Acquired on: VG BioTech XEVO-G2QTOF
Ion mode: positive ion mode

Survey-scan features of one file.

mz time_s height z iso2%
136.952 838 3.7e2 - -
184.986 839 4.0e2 - -
154.991 840 3.3e2 - -
159.969 840 6.7e2 - -
136.954 841 3.4e2 1 -
143.959 843 5.6e2 - -
159.968 845 4.5e2 - -
159.965 846 4.1e2 - -
142.962 846 4.0e2 - -
184.986 846 4.0e2 1 32
159.968 846 5.4e2 - -
107.951 848 4.3e2 - -
184.986 848 4.2e2 - -
117.937 849 3.8e2 - -
118.940 849 5.2e2 - -
145.931 850 6.6e2 - -
154.990 850 3.8e2 - -
143.959 850 4.7e2 - -
184.985 851 4.4e2 - -
128.953 852 5.6e2 - -
182.965 853 3.5e2 - -
159.966 853 5.5e2 - -
145.926 854 3.6e2 - -
159.969 855 5.4e2 - -
154.990 855 3.6e2 - -
159.965 855 5.1e2 - -
143.959 855 4.1e2 - -
130.966 856 7.6e2 - -
159.968 856 5.3e2 - -
143.961 858 5.8e2 - -
169.978 858 3.9e2 - -
182.984 860 8.2e2 - -
117.935 860 4.6e2 - -
159.969 861 4.5e2 - -
163.941 861 9.2e2 - -
143.960 861 3.4e2 - -
187.963 862 3.7e2 - -
159.966 862 5.6e2 - -
159.970 862 7.1e2 - -
163.943 862 6.8e2 - -
